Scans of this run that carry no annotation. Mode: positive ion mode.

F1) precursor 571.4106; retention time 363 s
173.132 [100]; 115.085 [50]; 117.064 [25]; 231.180 [20]; 429.278 [18];
175.113 [12]; 427.297 [12]; 369.253 [11]; 371.234 [11]; 311.207 [11];
174.136 [10]; 233.158 [9]; 487.323 [9]; 80.999 [8]; 116.089 [7];
387.263 [6]; 561.395 [6]; 543.389 [6]; 219.157 [6]; 485.340 [5];
290.230 [5]; 185.115 [5]

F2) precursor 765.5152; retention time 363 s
765.515 [100]; 497.306 [8]; 509.271 [8]; 763.500 [4]; 291.181 [3];
510.279 [3]; 495.293 [3]; 498.307 [2]; 762.718 [2]; 251.188 [1];
763.705 [1]; 312.249 [1]; 325.228 [1]; 313.270 [1]; 763.398 [1];
499.300 [1]; 314.269 [1]; 311.249 [1]; 589.479 [1]; 109.071 [1];
511.281 [1]; 496.290 [1]

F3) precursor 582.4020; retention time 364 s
582.402 [100]; 173.133 [2]; 115.085 [1]; 313.263 [1]; 563.467 [1];
251.186 [1]; 250.203 [1]; 325.229 [1]; 219.159 [1]

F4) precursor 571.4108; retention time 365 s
173.133 [100]; 115.085 [55]; 117.064 [26]; 231.180 [23]; 371.234 [15];
174.136 [14]; 429.276 [14]; 175.111 [14]; 369.255 [11]; 311.207 [11];
387.265 [9]; 485.343 [9]; 543.383 [9]; 445.309 [8]; 233.159 [8];
80.998 [8]; 487.322 [7]; 503.357 [7]; 427.299 [7]; 545.365 [6];
159.115 [5]; 561.399 [4]

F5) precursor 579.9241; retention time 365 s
173.132 [100]; 563.465 [49]; 115.084 [48]; 313.263 [35]; 231.179 [32];
576.546 [29]; 251.187 [28]; 219.157 [26]; 325.229 [25]; 250.203 [22];
121.074 [22]; 564.270 [21]; 491.203 [18]; 577.554 [18]; 577.403 [16];
117.063 [15]; 80.999 [13]; 223.190 [13]; 311.248 [12]; 174.137 [12];
371.234 [12]; 109.073 [11]

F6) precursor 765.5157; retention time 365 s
765.515 [100]; 509.271 [9]; 497.306 [7]; 291.184 [3]; 467.369 [3];
763.490 [3]; 495.291 [2]; 762.716 [2]; 510.272 [2]; 313.263 [2];
498.308 [2]; 763.714 [1]; 639.282 [1]; 589.481 [1]; 761.702 [1];
325.225 [1]; 763.647 [1]; 762.554 [1]; 101.043 [1]; 609.269 [1];
511.279 [1]; 590.486 [1]

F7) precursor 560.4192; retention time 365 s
117.064 [100]; 557.586 [48]; 175.111 [36]; 233.158 [22]; 115.084 [21];
173.132 [18]; 557.434 [14]; 558.438 [13]; 558.585 [13]; 353.263 [11];
99.050 [10]; 557.375 [10]; 115.048 [9]; 109.075 [8]; 101.068 [7];
253.126 [7]; 135.090 [7]; 81.038 [7]; 101.041 [7]; 133.041 [6];
211.078 [6]; 95.055 [6]

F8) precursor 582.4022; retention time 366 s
582.402 [100]; 173.132 [2]; 115.085 [1]; 313.262 [1]

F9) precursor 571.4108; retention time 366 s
173.133 [100]; 115.084 [59]; 117.064 [29]; 231.180 [20]; 429.278 [17];
371.232 [15]; 174.137 [12]; 311.207 [12]; 175.113 [12]; 369.253 [11];
487.323 [10]; 81.000 [9]; 427.298 [9]; 445.308 [8]; 268.250 [7];
543.383 [7]; 387.268 [7]; 116.088 [7]; 545.365 [6]; 233.158 [6];
485.341 [5]; 313.187 [5]

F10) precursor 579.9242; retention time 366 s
173.133 [100]; 115.085 [64]; 117.064 [19]; 231.179 [17]; 577.549 [15];
576.553 [15]; 429.277 [14]; 371.233 [12]; 313.267 [11]; 175.112 [10];
251.190 [10]; 250.202 [9]; 325.224 [9]; 219.159 [9]; 561.400 [8];
214.139 [8]; 311.250 [8]; 563.469 [7]; 185.115 [7]; 491.207 [7];
387.260 [7]; 80.999 [7]

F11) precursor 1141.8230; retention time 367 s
1141.822 [100]; 173.131 [2]; 115.083 [1]; 117.065 [1]; 1138.866 [1]

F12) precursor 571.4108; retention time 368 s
173.133 [100]; 115.084 [49]; 117.064 [28]; 231.180 [18]; 174.136 [17];
429.278 [16]; 371.234 [12]; 369.254 [12]; 311.208 [11]; 268.249 [11];
175.113 [10]; 80.999 [10]; 487.319 [10]; 387.264 [9]; 445.309 [8];
427.297 [8]; 485.343 [8]; 101.067 [6]; 543.388 [6]; 233.159 [6];
185.114 [6]; 289.226 [6]

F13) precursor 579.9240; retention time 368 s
173.133 [100]; 115.084 [45]; 117.063 [23]; 231.180 [19]; 311.247 [15];
429.280 [15]; 577.557 [14]; 576.547 [12]; 185.115 [10]; 80.999 [9];
289.227 [9]; 219.155 [9]; 487.319 [9]; 250.202 [8]; 174.136 [8];
564.271 [8]; 488.323 [7]; 447.289 [7]; 369.252 [7]; 371.231 [7]

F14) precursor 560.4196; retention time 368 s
117.064 [100]; 557.586 [60]; 175.112 [60]; 173.134 [41]; 353.261 [35];
115.084 [24]; 115.048 [17]; 558.579 [17]; 233.159 [14]; 99.052 [13];
254.232 [13]; 558.436 [13]; 118.068 [11]; 116.089 [9]; 557.449 [8];
558.374 [8]; 441.307 [7]; 174.136 [7]; 291.204 [7]; 176.117 [6];
427.301 [6]; 81.037 [6]

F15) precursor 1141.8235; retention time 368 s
1141.823 [100]; 173.132 [1]; 174.137 [1]; 115.084 [1]; 1138.880 [1];
1139.813 [1]; 231.182 [1]

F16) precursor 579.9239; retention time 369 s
173.132 [100]; 115.085 [67]; 231.179 [26]; 117.064 [23]; 576.552 [18];
429.278 [16]; 185.113 [15]; 577.554 [14]; 214.137 [13]; 80.998 [12];
564.264 [12]; 219.159 [10]; 369.255 [10]; 232.185 [9]; 313.260 [9];
250.205 [9]; 311.204 [8]; 487.320 [8]; 371.236 [8]; 174.136 [8];
427.298 [8]

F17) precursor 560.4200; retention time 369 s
117.064 [100]; 557.583 [38]; 173.133 [38]; 175.112 [30]; 233.159 [21];
353.262 [17]; 254.233 [15]; 558.571 [14]; 99.051 [14]; 115.084 [11];
557.421 [10]; 441.311 [9]; 118.066 [9]; 558.445 [9]; 115.048 [8];
427.293 [8]; 121.073 [6]; 237.209 [6]; 157.098 [6]; 557.281 [6];
135.091 [5]; 473.386 [5]

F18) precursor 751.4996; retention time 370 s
751.499 [100]; 495.290 [70]; 496.293 [19]; 497.295 [4]; 311.247 [4];
312.251 [3]; 748.695 [2]; 749.500 [2]; 243.070 [1]

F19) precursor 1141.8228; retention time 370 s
1141.822 [100]; 173.133 [2]; 1139.802 [2]; 115.084 [1]; 751.502 [1];
1138.858 [1]

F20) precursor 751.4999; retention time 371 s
751.499 [100]; 495.290 [69]; 496.293 [18]; 311.248 [5]; 497.294 [3]

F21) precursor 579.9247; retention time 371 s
173.133 [100]; 115.085 [50]; 576.549 [31]; 577.552 [24]; 117.064 [23];
311.250 [23]; 174.135 [17]; 231.180 [15]; 577.452 [11]; 429.286 [11];
313.268 [11]; 577.408 [11]; 254.230 [11]; 371.236 [11]; 80.997 [10];
563.373 [10]; 369.246 [9]; 309.230 [9]; 577.293 [9]

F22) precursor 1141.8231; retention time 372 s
1141.822 [100]; 1139.807 [2]; 751.501 [2]; 250.201 [2]; 311.251 [2];
117.065 [1]; 752.506 [1]; 210.131 [1]; 722.486 [1]; 647.389 [1];
211.132 [1]; 648.396 [1]

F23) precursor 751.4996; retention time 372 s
751.499 [100]; 495.290 [75]; 496.293 [19]; 311.248 [5]; 497.295 [4];
312.252 [2]; 243.069 [2]; 237.206 [2]; 473.309 [2]

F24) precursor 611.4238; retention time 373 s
611.423 [100]; 609.269 [3]; 173.132 [2]; 608.294 [1]; 115.084 [1];
609.408 [1]; 429.276 [1]; 609.572 [1]; 608.577 [1]

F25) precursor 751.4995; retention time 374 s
751.499 [100]; 495.290 [77]; 496.294 [21]; 311.248 [5]; 497.298 [4];
237.206 [2]; 312.252 [2]; 473.310 [2]; 749.507 [2]

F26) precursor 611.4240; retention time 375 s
611.424 [100]; 173.133 [2]; 609.273 [2]; 115.084 [1]

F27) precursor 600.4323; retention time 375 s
173.133 [100]; 115.084 [43]; 117.064 [30]; 231.179 [29]; 429.278 [14];
311.210 [13]; 598.620 [13]; 371.233 [13]; 308.165 [10]; 174.137 [10];
175.114 [9]; 543.380 [9]; 185.115 [9]; 233.157 [8]; 290.234 [8];
387.266 [8]; 487.323 [8]; 369.255 [7]; 427.297 [6]; 445.307 [6];
80.999 [6]; 598.490 [6]

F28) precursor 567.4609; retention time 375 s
311.247 [100]; 312.252 [23]; 237.206 [15]; 123.091 [12]; 95.055 [11];
219.196 [11]; 564.606 [10]; 121.075 [10]; 544.374 [9]; 545.378 [9];
109.073 [8]; 567.458 [7]; 564.469 [6]; 547.472 [6]; 544.881 [6];
135.090 [6]; 565.281 [5]; 313.230 [5]; 83.054 [5]; 117.067 [5];
173.135 [4]; 139.089 [4]

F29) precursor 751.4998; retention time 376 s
751.500 [100]; 495.290 [71]; 496.293 [19]; 311.248 [5]; 497.292 [3];
312.252 [3]; 749.505 [2]; 237.206 [2]; 243.069 [2]

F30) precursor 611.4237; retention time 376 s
611.424 [100]; 173.133 [2]; 115.085 [1]; 609.270 [1]; 308.165 [1]

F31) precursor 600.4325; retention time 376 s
173.133 [100]; 115.084 [54]; 117.064 [23]; 308.165 [20]; 429.277 [18];
231.179 [16]; 175.112 [12]; 311.206 [12]; 174.136 [11]; 371.232 [11];
369.254 [11]; 598.478 [8]; 80.999 [8]; 485.342 [8]; 487.322 [8];
387.265 [7]; 233.160 [7]; 427.295 [7]; 290.234 [7]; 598.595 [7];
185.113 [6]; 99.051 [6]

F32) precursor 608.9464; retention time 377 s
173.133 [100]; 606.410 [87]; 115.085 [61]; 607.292 [50]; 607.413 [39];
606.566 [37]; 310.162 [36]; 231.179 [31]; 605.412 [23]; 308.164 [22];
117.065 [19]; 605.579 [18]; 174.135 [16]; 185.114 [15]; 429.276 [15];
309.165 [14]; 371.233 [14]; 175.113 [13]; 101.067 [11]; 369.254 [11];
319.214 [10]; 289.225 [10]

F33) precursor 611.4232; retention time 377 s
611.423 [100]; 173.133 [2]; 115.085 [1]; 308.164 [1]; 609.276 [1]

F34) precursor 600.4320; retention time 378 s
173.132 [100]; 115.084 [52]; 117.064 [29]; 231.179 [21]; 429.279 [18];
371.232 [15]; 598.480 [14]; 175.112 [13]; 369.254 [13]; 308.166 [13];
233.160 [12]; 80.999 [11]; 174.136 [11]; 387.263 [10]; 485.341 [9];
290.233 [9]; 445.308 [8]; 311.207 [8]; 250.201 [7]; 185.115 [7];
561.395 [7]; 255.142 [6]

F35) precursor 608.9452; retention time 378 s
173.133 [100]; 115.085 [47]; 607.291 [41]; 606.411 [34]; 308.163 [33];
231.181 [29]; 310.163 [22]; 606.560 [22]; 607.411 [22]; 185.114 [16];
309.166 [15]; 117.063 [14]; 429.278 [13]; 174.137 [13]; 605.570 [11];
369.254 [11]; 293.199 [11]; 214.138 [11]; 427.302 [9]; 175.113 [9];
605.421 [9]; 289.225 [9]

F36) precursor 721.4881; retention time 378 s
721.488 [100]; 495.290 [17]; 467.257 [8]; 496.294 [5]; 468.263 [2];
311.247 [2]; 719.472 [2]; 492.323 [1]; 673.476 [1]; 718.649 [1];
283.215 [1]; 105.041 [1]; 473.311 [1]; 227.067 [1]; 701.466 [1];
418.284 [1]; 674.476 [1]; 333.227 [1]; 474.310 [1]; 497.294 [1];
719.663 [1]; 312.253 [1]

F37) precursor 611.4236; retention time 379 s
611.423 [100]; 173.133 [2]; 308.163 [1]; 115.084 [1]; 609.276 [1]

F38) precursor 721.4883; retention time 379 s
721.488 [100]; 495.290 [16]; 467.258 [9]; 496.293 [5]; 311.247 [2];
468.261 [2]; 283.213 [1]; 497.298 [1]; 473.306 [1]; 719.476 [1];
312.251 [1]; 718.655 [1]; 237.206 [1]; 474.309 [1]; 673.469 [1];
492.320 [1]; 127.013 [1]; 145.026 [1]; 445.275 [1]; 96.999 [1];
719.657 [1]

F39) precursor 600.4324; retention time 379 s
173.133 [100]; 115.085 [52]; 117.064 [28]; 231.180 [22]; 429.277 [19];
371.232 [14]; 174.136 [13]; 369.253 [11]; 598.480 [10]; 487.320 [10];
427.297 [9]; 175.112 [9]; 311.208 [9]; 485.345 [9]; 219.157 [9];
185.114 [9]; 290.233 [8]; 308.162 [8]; 80.999 [8]; 233.158 [8];
250.202 [8]; 251.205 [8]

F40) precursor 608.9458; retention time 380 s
173.133 [100]; 308.165 [64]; 607.291 [51]; 606.410 [49]; 115.085 [43];
310.160 [31]; 293.196 [23]; 606.560 [22]; 231.180 [22]; 117.064 [20];
607.408 [18]; 605.418 [13]; 80.999 [13]; 309.168 [13]; 605.580 [13];
503.243 [12]; 565.246 [11]; 185.115 [11]; 214.138 [11]; 174.136 [11];
369.253 [11]; 289.225 [11]

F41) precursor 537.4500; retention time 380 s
311.247 [100]; 283.214 [75]; 519.438 [30]; 312.251 [19]; 135.092 [16];
121.074 [16]; 284.218 [14]; 95.055 [13]; 520.440 [12]; 237.206 [12];
109.073 [11]; 149.110 [11]; 123.091 [10]; 97.072 [10]; 191.161 [8];
537.448 [8]; 209.172 [7]; 83.053 [7]; 219.193 [6]; 81.038 [6];
137.108 [6]; 107.057 [5]

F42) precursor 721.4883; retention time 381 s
721.488 [100]; 495.290 [18]; 467.258 [9]; 496.294 [4]; 311.248 [3];
468.261 [2]; 283.216 [1]; 312.251 [1]; 237.206 [1]; 497.296 [1];
473.307 [1]; 127.013 [1]; 284.218 [1]; 243.070 [1]; 673.469 [1];
445.277 [1]; 145.025 [1]; 203.035 [1]

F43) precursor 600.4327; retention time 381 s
173.133 [100]; 115.084 [62]; 117.064 [32]; 231.179 [18]; 429.276 [15];
250.201 [15]; 598.480 [14]; 369.254 [14]; 290.232 [13]; 80.998 [13];
174.135 [11]; 219.157 [11]; 487.321 [11]; 371.232 [10]; 175.112 [9];
311.208 [8]; 233.159 [7]; 387.263 [7]; 445.307 [7]; 427.297 [7];
485.341 [6]; 543.385 [6]

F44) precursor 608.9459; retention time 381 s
173.133 [100]; 607.290 [66]; 308.165 [55]; 115.084 [48]; 606.562 [36];
117.065 [25]; 231.179 [24]; 503.237 [22]; 185.115 [18]; 429.277 [18];
293.197 [17]; 214.138 [15]; 371.233 [15]; 174.136 [14]; 605.583 [13];
289.227 [11]; 369.255 [11]; 310.162 [10]; 485.339 [10]; 487.325 [10];
219.158 [9]; 309.168 [9]

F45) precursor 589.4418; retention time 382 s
117.064 [100]; 175.112 [55]; 173.133 [29]; 587.461 [24]; 233.160 [22];
589.435 [22]; 115.085 [18]; 586.619 [18]; 115.048 [16]; 101.067 [11];
586.438 [10]; 587.618 [9]; 558.016 [8]; 219.158 [7]; 118.067 [7];
311.248 [6]; 519.358 [6]; 99.051 [6]; 174.141 [6]; 210.128 [5];
268.252 [5]; 587.368 [5]

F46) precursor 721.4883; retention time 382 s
721.488 [100]; 495.290 [18]; 467.258 [10]; 496.293 [5]; 468.262 [3];
311.247 [2]; 283.214 [2]; 237.206 [1]; 473.308 [1]; 497.294 [1];
312.252 [1]; 203.034 [1]; 284.217 [1]; 243.070 [1]; 91.008 [1];
145.027 [1]; 469.264 [1]; 127.013 [1]; 445.274 [1]; 185.022 [1]

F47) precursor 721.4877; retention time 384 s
721.488 [100]; 495.290 [19]; 467.257 [10]; 496.293 [5]; 468.260 [3];
311.248 [3]; 283.215 [2]; 473.308 [1]; 127.014 [1]; 237.205 [1];
312.250 [1]; 497.299 [1]; 84.997 [1]; 243.069 [1]; 445.275 [1];
145.027 [1]; 719.654 [1]; 209.172 [1]; 219.195 [1]; 718.651 [1];
185.023 [1]

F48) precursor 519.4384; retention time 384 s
519.438 [100]; 135.093 [33]; 121.074 [33]; 95.055 [27]; 149.110 [24];
109.073 [21]; 81.037 [17]; 237.207 [15]; 517.377 [14]; 209.174 [13];
191.160 [12]; 398.273 [12]; 97.070 [11]; 107.056 [11]; 219.196 [11];
123.090 [9]; 83.054 [8]; 111.089 [7]; 163.128 [7]; 93.042 [6];
97.035 [6]; 124.095 [5]

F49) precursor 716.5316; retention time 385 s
311.247 [100]; 283.214 [86]; 495.290 [84]; 467.258 [52]; 519.437 [44];
312.251 [23]; 520.441 [16]; 284.218 [15]; 713.702 [12]; 714.710 [8];
496.292 [7]; 191.159 [6]; 237.207 [6]; 209.173 [5]; 468.260 [5];
109.072 [4]; 219.194 [4]; 473.309 [4]; 627.605 [3]; 521.448 [3];
313.253 [3]; 135.092 [3]

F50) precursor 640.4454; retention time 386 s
640.445 [100]; 173.133 [2]; 115.085 [1]; 283.252 [1]; 637.450 [1];
638.554 [1]; 117.064 [1]; 250.204 [1]; 109.072 [1]; 174.140 [1];
371.227 [1]; 268.251 [1]

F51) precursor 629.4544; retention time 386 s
173.133 [100]; 115.084 [39]; 254.235 [38]; 117.064 [27]; 231.180 [17];
429.276 [16]; 174.136 [13]; 427.297 [12]; 487.322 [12]; 371.233 [12];
233.159 [11]; 81.000 [10]; 355.060 [10]; 175.112 [10]; 369.256 [9];
313.189 [9]; 543.384 [9]; 255.237 [8]; 445.311 [8]; 185.115 [8];
627.459 [8]; 485.343 [8]

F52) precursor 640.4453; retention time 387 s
640.445 [100]; 173.134 [3]; 115.084 [2]; 283.253 [1]; 231.178 [1];
185.113 [1]; 255.217 [1]; 638.553 [1]; 268.247 [1]; 219.156 [1]

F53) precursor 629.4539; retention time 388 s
173.133 [100]; 115.084 [47]; 254.234 [32]; 117.065 [27]; 231.180 [22];
429.277 [15]; 371.231 [12]; 175.113 [10]; 80.999 [10]; 311.209 [10];
355.062 [9]; 369.254 [9]; 233.159 [8]; 174.135 [8]; 427.294 [7];
543.383 [7]; 487.322 [7]; 185.114 [7]; 289.224 [6]; 387.265 [6];
485.349 [6]; 545.366 [5]

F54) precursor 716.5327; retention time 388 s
311.248 [100]; 283.215 [88]; 495.289 [85]; 519.439 [51]; 467.257 [42];
312.250 [21]; 520.440 [19]; 713.706 [18]; 284.218 [17]; 714.710 [12];
237.208 [11]; 496.295 [7]; 121.074 [7]; 627.611 [7]; 127.013 [6];
473.305 [6]; 209.172 [5]; 135.092 [5]; 250.203 [5]; 109.073 [5];
123.090 [4]; 712.702 [4]

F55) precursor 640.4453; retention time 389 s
640.445 [100]; 173.133 [2]; 115.085 [2]; 355.060 [1]; 283.251 [1];
117.064 [1]; 231.179 [1]

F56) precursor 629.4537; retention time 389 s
173.133 [100]; 115.085 [50]; 231.180 [20]; 117.064 [19]; 254.234 [18];
429.275 [15]; 175.112 [13]; 371.232 [12]; 174.137 [10]; 369.254 [10];
427.298 [10]; 185.114 [9]; 233.158 [7]; 543.385 [7]; 445.309 [6];
487.323 [6]; 311.207 [6]; 485.340 [6]; 80.999 [5]; 601.426 [5];
101.068 [4]; 387.264 [4]

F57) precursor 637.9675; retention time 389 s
173.133 [100]; 115.085 [49]; 231.179 [40]; 117.063 [26]; 283.252 [20];
355.062 [19]; 214.138 [18]; 185.114 [18]; 371.234 [18]; 80.999 [13];
429.276 [13]; 636.422 [12]; 268.249 [11]; 233.159 [11]; 311.286 [11];
116.089 [9]; 174.137 [9]; 250.203 [9]; 175.113 [8]; 635.330 [8];
635.627 [8]

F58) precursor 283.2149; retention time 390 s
240.254 [100]; 102.063 [64]; 125.071 [39]; 93.043 [35]

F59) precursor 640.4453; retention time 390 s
640.445 [100]; 173.133 [2]; 115.084 [1]; 355.062 [1]; 250.203 [1];
231.180 [1]; 237.065 [1]

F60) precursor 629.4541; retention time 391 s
173.133 [100]; 115.085 [52]; 117.065 [29]; 254.233 [25]; 231.180 [22];
174.136 [15]; 429.277 [14]; 371.232 [13]; 369.252 [12]; 175.113 [11];
233.159 [11]; 311.210 [10]; 80.999 [10]; 185.115 [9]; 445.310 [8];
543.384 [8]; 485.343 [7]; 101.068 [7]; 427.297 [7]; 289.225 [6];
601.425 [6]; 387.266 [6]

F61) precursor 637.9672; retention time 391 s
173.133 [100]; 115.085 [47]; 231.181 [27]; 117.064 [25]; 355.061 [24];
185.115 [17]; 214.138 [14]; 237.065 [13]; 81.000 [12]; 268.252 [12];
487.322 [11]; 174.136 [11]; 175.111 [9]; 371.234 [9]; 243.160 [8];
250.201 [8]; 429.281 [8]; 283.250 [8]; 369.255 [8]; 636.431 [7];
219.154 [7]; 445.311 [7]

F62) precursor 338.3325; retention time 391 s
256.249 [100]; 167.972 [77]; 338.331 [46]; 121.074 [22]; 83.053 [21];
74.064 [21]; 135.092 [21]; 257.255 [19]; 111.052 [16]; 109.073 [15];
97.072 [14]; 81.039 [14]; 102.061 [13]; 95.056 [13]; 312.313 [13];
139.088 [13]; 184.150 [12]; 163.126 [11]; 321.310 [10]; 88.044 [9];
116.079 [9]; 149.110 [8]

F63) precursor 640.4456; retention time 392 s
640.446 [100]; 173.133 [2]; 355.063 [2]; 115.084 [1]; 237.065 [1];
268.250 [1]; 250.203 [1]; 231.180 [1]

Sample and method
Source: Moorena bouillonii
MS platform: impact HD
This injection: shrimp association: shrimp; setting: Solomon Islands; material: cyanobacterial biomass; extract: dichloromethane-methanol (2:1)
Title: Moorena bouillonii extracts
Accession: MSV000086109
